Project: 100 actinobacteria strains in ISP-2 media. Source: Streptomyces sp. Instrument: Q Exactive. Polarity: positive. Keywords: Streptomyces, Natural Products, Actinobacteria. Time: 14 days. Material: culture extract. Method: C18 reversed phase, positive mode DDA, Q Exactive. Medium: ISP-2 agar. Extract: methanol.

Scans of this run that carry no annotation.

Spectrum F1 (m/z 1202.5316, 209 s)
231.0972 4
261.1116 6
279.1224 100
280.1260 6
297.1329 23
314.1593 6
769.9372 5
770.4373 8
770.9388 4
818.4456 25
818.9454 29
819.4470 18
819.9476 8
826.9568 37
827.4580 54
827.9595 39
828.4609 14
828.9620 3
1160.6492 4

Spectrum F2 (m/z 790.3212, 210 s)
165.1023 2
217.0636 3
227.0480 2
257.0582 2
270.0663 4
297.0529 2
299.0688 5
311.0924 2
314.0560 2
315.0636 7
332.0668 2
364.1315 2
389.1159 2
397.1291 13
414.1556 41
415.1594 4
415.2180 3
468.1663 14
480.1660 5
481.1748 3
491.2778 3
496.1614 45
497.1631 6
498.1764 4
513.1833 3
514.1696 4
531.1904 5
548.1920 12
549.1958 2
596.2612 2
597.2460 2
614.2731 2
630.1968 4
772.3082 10
773.3111 2
790.3190 100

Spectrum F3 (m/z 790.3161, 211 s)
201.1230 2
254.0712 3
255.0424 2
255.0788 2
257.0577 2
267.0431 2
270.0660 5
297.0533 2
299.0689 8
314.0563 3
315.0635 7
364.1322 4
378.1490 2
389.1175 2
397.1293 13
414.1557 42
415.1589 4
415.2196 2
419.9754 2
468.1658 13
480.1666 4
481.1740 5
491.2798 2
496.1611 52
497.1654 7
498.1759 5
500.1849 3
513.1826 5
514.1700 3
531.1912 5
548.1918 12
596.2618 2
614.2709 3
630.1956 6
772.3097 9
790.3192 100

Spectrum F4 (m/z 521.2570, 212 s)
106.0627 1
123.0891 1
138.0526 1
201.1234 1
206.0785 2
223.1051 1
238.0684 2
263.1389 1
306.1785 2
338.1684 17
339.1725 1
356.1797 1
388.1841 1
406.1948 3
407.1988 1
438.1845 4
521.2579 100

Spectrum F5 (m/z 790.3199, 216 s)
116.0708 4
120.0808 3
133.1010 3
161.7986 3
201.1234 7
243.1338 5
270.0663 5
299.0688 5
314.0547 4
330.1299 7
397.1297 16
414.1560 45
415.1598 4
468.1660 19
496.1609 74
497.1649 9
498.1772 5
514.1741 6
530.1840 3
548.1932 15
630.1987 8
750.8384 4
772.3072 13
790.3188 100

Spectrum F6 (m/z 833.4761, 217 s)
167.0814 16
185.0920 19
201.1234 8
213.1594 8
235.1079 10
238.1185 66
256.1291 75
273.1556 14
284.1969 8
341.2183 47
348.1919 10
351.2026 9
353.2188 8
369.2131 100
370.2157 10
419.2288 8
440.2548 20
440.2811 21
450.2711 14
462.2357 10
468.2814 58
472.2186 23
490.2298 26
514.2654 10
532.2761 9
539.3182 11
558.2914 14
575.3173 24
585.3016 15
599.3762 28
603.3134 40
631.3436 9
657.3606 9
674.3873 11
702.3808 12
825.4488 11

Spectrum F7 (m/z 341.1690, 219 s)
109.1012 1
123.0804 1
125.0208 3
130.0651 5
131.0493 2
167.0703 2
169.0860 2
183.0631 2
185.0420 44
193.0836 1
197.1259 7
209.0789 2
211.0963 1
212.0817 3
213.0664 2
217.1225 6
221.1263 5
233.1178 2
235.1329 1
239.1365 31
245.1178 1
255.1129 1
263.1284 2
295.1191 1
300.1713 1
305.1748 4
323.0867 3
323.1503 3
323.1624 2
341.1689 100

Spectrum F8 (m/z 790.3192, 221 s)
165.1023 2
255.0426 2
255.0788 3
257.0584 2
270.0659 3
298.0847 3
299.0687 6
314.0563 2
315.0636 7
332.0662 2
364.1313 3
397.1294 18
414.1558 47
415.1607 3
468.1663 21
480.1660 5
481.1741 5
496.1613 74
497.1640 8
498.1760 3
513.1843 4
514.1696 4
530.1827 2
531.1895 6
548.1926 13
596.2606 2
614.2709 3
630.1978 5
772.3085 10
790.3191 100

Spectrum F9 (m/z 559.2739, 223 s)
106.0626 1
123.0892 1
195.0866 1
201.1230 2
223.1048 3
225.1214 2
240.1077 2
252.1316 2
259.1416 14
281.1727 1
323.2053 4
341.0966 3
341.1478 1
359.1576 23
360.1605 2
423.2211 6
424.2280 5
459.2575 39
460.2608 5
559.2737 100

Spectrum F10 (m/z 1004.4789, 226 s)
102.0548 8
197.1280 7
199.0715 25
201.1231 43
215.1393 11
217.0819 38
229.1181 44
243.1338 20
245.0761 8
285.1440 7
298.1022 7
298.1393 33
312.1548 18
314.0977 7
314.3742 7
316.1136 7
316.1502 12
330.1651 34
340.1507 6
358.1603 23
415.1818 11
427.1822 100
428.1850 7
429.1978 6
431.1412 7
441.2007 8
445.1924 52
459.2084 15
469.1923 13
471.2455 9
530.2827 10
538.2150 8
540.2662 10
556.2228 11
574.2356 14
574.3222 6

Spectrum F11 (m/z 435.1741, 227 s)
249.1098 2
269.0743 20
279.1202 31
280.1234 2
280.1543 1
392.1681 1
435.1737 100

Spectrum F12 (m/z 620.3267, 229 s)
405.2106 9
505.2267 79
506.2294 10
588.3000 11
620.3262 100

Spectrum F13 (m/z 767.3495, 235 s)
201.1232 3
270.0656 3
299.0685 4
314.0559 4
314.1859 3
315.0633 4
339.0998 3
352.0950 4
354.1112 6
397.1290 21
414.1558 24
449.1416 4
468.1664 20
496.1250 3
496.1611 52
497.1649 7
565.2178 4
583.2303 6
611.1738 3
611.2248 100
612.2267 16
629.2351 6
749.3398 14
767.3484 9

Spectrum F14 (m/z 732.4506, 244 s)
144.1018 4
165.1022 4
175.1440 27
183.1128 3
198.0759 3
201.1232 59
243.1338 100
244.1374 5
283.1286 3
290.2072 17
372.2126 3
401.2393 8
443.2498 5
490.3234 10

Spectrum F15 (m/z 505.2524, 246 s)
153.0633 1
209.0919 2
269.0741 1
319.1877 1
331.1875 2
349.1984 22
350.2022 2
351.1161 1
421.1942 1
462.2445 1
505.2519 100

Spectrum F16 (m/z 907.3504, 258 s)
347.0845 3
352.0952 5
397.1292 14
414.1560 24
468.1666 15
496.1615 100
497.1648 10
514.1714 5
611.2249 60
612.2300 7
889.3427 9
907.3505 36

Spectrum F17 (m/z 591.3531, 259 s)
105.0698 95
107.0491 57
107.0855 40
117.0697 39
119.0855 61
121.0648 63
123.0804 51
125.0597 40
129.0699 43
131.0492 38
131.0855 85
133.0647 41
133.1012 34
141.0546 37
143.0855 37
145.0648 34
145.1011 51
147.0804 46
149.0597 34
151.0755 33
157.1012 56
165.0910 52
167.0703 75
169.0858 100
169.1012 32
177.0909 32
183.1015 54
193.0857 37
195.1016 43
221.1173 42
237.1121 70
241.1586 34
255.1223 38
261.1119 52
279.1228 33
303.1201 58

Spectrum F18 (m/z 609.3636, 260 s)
105.0699 82
107.0492 35
107.0854 46
117.0698 40
119.0855 69
121.0647 52
123.0804 59
131.0854 93
133.1012 36
141.0546 43
141.0909 51
143.0856 48
145.1012 76
147.0804 44
147.1167 34
149.0959 37
151.0753 54
157.1012 36
159.1169 36
165.0908 56
167.0702 92
169.0858 100
173.0961 36
183.1015 53
185.0809 35
185.1327 33
195.1014 47
197.1323 47
213.1123 33
219.1013 34
221.1172 47
223.1481 36
237.1119 52
241.1584 53
261.1117 34
263.1276 39

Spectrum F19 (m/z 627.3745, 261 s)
105.0699 81
107.0491 43
107.0855 48
117.0698 40
119.0855 56
121.0647 48
123.0804 49
129.0698 31
131.0855 73
133.0645 30
133.1010 44
141.0544 35
141.0909 31
143.0855 54
145.1011 59
147.0804 40
149.0596 38
151.0752 41
157.1011 43
159.1168 37
165.0909 54
167.0702 73
169.0858 100
177.0910 36
183.1016 43
183.1165 31
185.0809 34
195.1017 38
197.1323 38
213.1120 32
219.1015 32
221.1170 48
237.1121 54
241.1586 58
255.1227 37
261.1121 51

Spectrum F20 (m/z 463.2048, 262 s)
119.0855 1
121.1011 1
123.0804 2
195.1492 2
269.0743 12
270.0771 1
277.1409 2
307.1514 25
308.1546 2
400.0918 1
420.1991 1
463.2049 100

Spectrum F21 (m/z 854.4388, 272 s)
102.0913 4
116.0706 6
144.1019 5
165.1020 3
183.1129 4
201.1232 58
243.1338 100
401.2395 8
412.1965 42
413.1993 3
436.2321 4
443.2497 8
612.3108 10

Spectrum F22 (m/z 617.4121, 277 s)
165.1022 5
183.1127 3
201.1232 100
202.1267 4
219.1339 16
301.1393 6
381.2746 76
382.2781 9
399.2852 4

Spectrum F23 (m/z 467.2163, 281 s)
177.0543 3
194.0786 8
201.1121 5
202.1201 6
204.0994 6
226.0837 9
264.1204 4
405.2146 100
406.2179 15
467.2151 61

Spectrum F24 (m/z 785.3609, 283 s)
299.0687 5
314.0564 4
315.0636 9
332.0664 3
352.0957 5
354.1104 5
370.1053 3
397.1297 23
414.1560 42
415.1592 4
468.1669 19
481.1740 5
496.1614 85
497.1653 8
514.1723 4
583.2300 5
611.2249 100
612.2289 17
613.2389 4
629.2355 95
630.2371 12
671.2456 6
737.3402 4
755.3508 14
756.3540 4

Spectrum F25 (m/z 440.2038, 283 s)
195.1015 22
213.1120 100
214.1153 5
311.1852 22

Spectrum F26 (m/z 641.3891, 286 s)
105.0699 100
107.0490 43
107.0855 65
109.0648 34
117.0698 54
119.0855 87
121.0648 57
131.0855 98
133.0646 35
133.1011 46
137.0960 34
139.0753 41
141.0546 38
141.0909 36
143.0855 55
145.1011 71
147.0803 65
149.0597 39
155.0854 41
157.1012 51
161.0963 36
165.0910 73
167.0702 79
183.1016 98
185.1325 34
191.1068 37
197.1173 46
197.1320 47
209.1172 47
219.1016 34
227.1278 40
235.1328 66
237.1119 55
241.1585 83
255.1225 36
261.1121 48

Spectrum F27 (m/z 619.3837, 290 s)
105.0697 100
107.0490 50
107.0855 61
109.0649 39
117.0699 86
119.0854 78
121.0648 82
123.0803 68
129.0697 46
131.0490 32
131.0854 87
133.1012 76
135.0803 41
139.0754 40
143.0857 64
145.0649 71
145.1010 50
147.0804 51
149.0962 33
155.0855 40
157.1010 84
159.1167 37
161.0963 51
167.0703 52
169.1011 36
171.1168 37
185.0963 34
185.1327 35
195.1167 40
197.1172 65
197.1326 49
201.1234 49
207.1167 34
211.1328 37
213.1273 59
241.1588 36

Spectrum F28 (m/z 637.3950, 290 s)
105.0698 100
107.0491 40
107.0855 50
109.0647 33
117.0698 58
119.0855 58
121.0647 72
123.0802 33
129.0698 59
131.0855 77
133.1011 70
135.0802 38
141.0544 33
143.0856 39
145.0646 52
145.1011 58
147.0803 91
149.0596 39
155.0854 32
157.1012 59
161.0959 44
167.0702 60
181.1010 41
183.1167 33
185.1324 44
195.1165 34
197.1171 88
197.1320 34
211.1325 32
213.1272 44
219.1015 34
223.1480 35
237.1119 34
241.1582 39
249.1483 50
307.1902 39

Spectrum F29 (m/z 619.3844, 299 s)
105.0697 78
107.0489 42
107.0855 70
109.0647 33
117.0695 56
119.0855 80
121.0645 62
121.1008 42
123.0803 76
129.0696 42
131.0491 34
131.0855 100
133.0645 49
133.1010 72
135.0799 39
137.0960 32
143.0853 57
145.0646 39
145.1012 89
147.0802 62
157.1010 57
159.1165 44
161.0958 33
167.0703 72
169.1008 40
177.0542 35
179.1064 37
181.1005 33
195.1165 35
197.1168 42
197.1320 36
211.1327 35
211.1477 32
227.1063 44
306.1331 32
446.1229 57

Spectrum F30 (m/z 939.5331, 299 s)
455.2074 17
483.2018 17
508.2586 18
522.2738 22
523.2698 16
551.2647 16
568.2917 49
596.2845 57
614.2948 23
621.3444 38
622.3403 20
636.3511 21
664.3483 20
666.3657 18
667.3593 39
681.3757 62
682.3629 22
685.3685 15
691.3992 37
692.3836 32
695.3533 39
709.3624 37
727.3796 20
735.4236 28
737.4023 64
752.4456 25
755.4093 21
763.4180 25
780.4432 100
781.4379 34
808.4362 75
809.4382 21
826.4487 31
850.4829 37
868.4952 43
939.5370 24

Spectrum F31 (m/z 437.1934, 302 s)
111.0804 5
145.1011 5
191.1064 12
209.1171 31
227.1277 100
228.1310 7
253.1045 8
279.1226 5
325.2007 5
375.2503 20

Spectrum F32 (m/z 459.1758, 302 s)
134.9816 3
145.1011 3
227.1278 6
263.0895 3
319.1154 6
347.1828 100
348.1864 12

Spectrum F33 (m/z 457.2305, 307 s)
123.0416 7
123.0802 3
137.0572 4
179.1154 71
180.1185 3
197.0785 4
267.1204 2
301.1044 9
319.1151 30
353.1270 7
371.1381 3
376.1426 2
439.2203 4
457.2307 100

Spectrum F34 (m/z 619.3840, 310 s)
105.0698 100
107.0490 57
107.0854 53
117.0697 52
119.0854 70
121.0647 72
123.0803 83
129.0697 42
131.0854 100
133.0646 37
133.1010 68
141.0544 42
143.0854 58
145.0646 44
145.1010 72
147.0803 57
149.0596 41
155.0853 35
157.1011 56
159.1167 47
165.0909 45
167.0701 99
173.0959 47
179.1064 41
185.1323 36
193.0858 35
197.1170 95
197.1317 35
211.1327 40
213.1271 41
219.1014 36
237.1119 67
241.1584 51
249.1481 53
255.1225 36
261.1119 49

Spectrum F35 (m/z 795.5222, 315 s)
225.1096 12
391.2457 17
409.2560 100
410.2594 10

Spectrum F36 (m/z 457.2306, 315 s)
109.0649 2
109.1011 1
123.0414 1
123.0802 1
127.1117 1
137.0573 1
137.0961 1
167.1432 1
169.0859 1
175.1441 2
176.1476 1
179.1154 30
179.1427 2
180.1188 1
301.1048 3
319.1151 15
320.1190 1
381.1332 2
398.1350 1
413.1593 5
457.2310 100

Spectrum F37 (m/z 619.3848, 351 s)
105.0699 95
107.0491 50
107.0855 61
109.0647 39
117.0698 48
119.0856 80
121.0647 72
121.1011 38
123.0804 85
125.0596 39
129.0699 38
131.0490 40
131.0854 95
133.0647 47
133.1010 42
135.0804 54
139.0752 51
141.0545 55
143.0854 39
145.0647 42
145.1011 68
147.0804 36
149.0598 51
157.1012 55
159.1167 60
165.0908 47
167.0704 100
185.1324 40
193.0859 44
197.1171 91
211.1325 37
219.1016 45
237.1121 59
249.1486 56
255.1221 40
261.1117 52

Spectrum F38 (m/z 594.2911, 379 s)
103.0542 3
118.0650 3
123.0804 4
130.0651 20
131.0491 7
145.0647 6
158.0600 100
159.0685 9
160.0758 10
162.0549 4
171.0917 5
175.0865 5
199.0864 13
217.1699 27
227.0815 15
231.1858 4
259.1804 24
300.2070 6
328.2018 9

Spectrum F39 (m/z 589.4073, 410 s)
123.0415 3
123.0804 2
319.1880 5
343.1882 2
347.2195 2
381.1671 56
382.1704 9
405.2607 11
503.3342 45
504.3376 6
571.3021 4
589.4073 100

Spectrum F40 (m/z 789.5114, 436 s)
123.0416 2
123.0803 3
239.0891 4
303.1930 11
325.1617 11
389.2662 2
417.2613 3
469.3288 16
487.3393 40
488.3413 5
503.3320 4
547.3237 4
555.4018 3
573.4136 5
583.3966 3
601.4069 11
605.3658 75
606.3693 14
669.4698 5
687.4819 11
727.5125 2
771.5013 56
772.5044 15
789.5115 100

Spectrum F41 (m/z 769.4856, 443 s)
219.0627 33
303.1931 3
305.1358 38
306.1392 3
487.3393 23
488.3425 3
573.4121 5
585.3395 8
586.3425 1
769.4860 100

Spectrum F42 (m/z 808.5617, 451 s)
107.0855 86
109.0647 36
109.1012 82
119.0856 42
121.1011 81
123.0804 54
123.1167 74
125.0960 58
133.1011 59
135.1167 54
137.0961 39
137.1324 38
147.1168 58
149.1326 87
151.1119 43
161.1325 57
163.1481 59
165.1274 44
167.1429 40
173.1324 48
175.1481 52
177.1637 89
179.1427 33
187.1481 100
189.1636 58
203.1792 36
205.1586 100
207.1742 55
215.1793 38
221.1899 45
223.1690 35
225.1847 58
261.1848 48
273.2214 36
291.2317 43
297.1332 38
